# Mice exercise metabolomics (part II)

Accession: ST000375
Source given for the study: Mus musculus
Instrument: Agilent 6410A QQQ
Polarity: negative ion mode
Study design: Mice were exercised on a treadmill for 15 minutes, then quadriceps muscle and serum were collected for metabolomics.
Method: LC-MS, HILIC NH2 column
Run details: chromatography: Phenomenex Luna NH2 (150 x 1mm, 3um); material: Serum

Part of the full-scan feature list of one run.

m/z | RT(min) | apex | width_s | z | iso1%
405.001 | 18.27 | 5.7e3 | 7 | 1 | 15
210.933 | 18.44 | 4.3e3 | 18 | - | -
207.071 | 18.45 | 4.0e3 | 23 | - | -
208.937 | 18.52 | 8.6e3 | 20 | 1 | 11
175.042 | 18.52 | 7.1e3 | 12 | 1 | 16
286.913 | 18.52 | 6.9e3 | 18 | - | -
247.042 | 18.52 | 6.8e3 | 9 | 1 | 16
232.927 | 18.54 | 1.2e4 | 17 | - | -
173.009 | 18.64 | 5.6e3 | 8 | - | -
191.021 | 18.65 | 2.8e5 | 12 | 1 | 7
294.994 | 18.65 | 1.9e4 | 10 | 1 | 12
116.027 | 18.65 | 5.1e3 | 12 | - | -
293.997 | 18.65 | 4.8e3 | 10 | - | -
111.011 | 18.67 | 2.0e4 | 11 | - | -
294.998 | 18.67 | 1.7e4 | 13 | 1 | 14
411.078 | 18.67 | 4.9e3 | 13 | 1 | 27
294.001 | 18.67 | 4.4e3 | 8 | - | -
197.040 | 18.69 | 4.4e4 | 9 | - | -
129.021 | 18.84 | 1.1e4 | 9 | 1 | 7
247.043 | 18.99 | 6.1e3 | 112 | - | -
207.071 | 19.17 | 4.3e3 | 44 | - | -
426.024 | 19.47 | 1.0e5 | 8 | 1 | 14
463.980 | 19.47 | 1.3e4 | 8 | 1 | 16
448.005 | 19.47 | 5.0e3 | 8 | 1 | 16
210.932 | 19.59 | 5.8e3 | 18 | - | -
288.911 | 20.09 | 5.7e3 | 103 | - | -
208.937 | 20.32 | 1.4e4 | 101 | - | -
172.960 | 20.37 | 1.3e4 | 112 | - | -
154.949 | 20.37 | 6.7e3 | 118 | - | -
210.934 | 20.42 | 6.5e3 | 109 | - | -
175.045 | 20.44 | 7.0e3 | 121 | - | -
207.071 | 20.45 | 4.3e3 | 66 | - | -
232.926 | 20.49 | 2.0e4 | 104 | - | -
286.914 | 20.52 | 1.2e4 | 104 | - | -
978.978 | 20.70 | 1.0e4 | 3 | - | -
805.987 | 20.70 | 8.5e3 | 3 | - | -
286.913 | 20.72 | 1.3e4 | 15 | - | -
154.948 | 20.72 | 6.5e3 | 7 | - | -
288.910 | 20.72 | 5.4e3 | 7 | - | -
207.071 | 20.72 | 3.9e3 | 4 | - | -
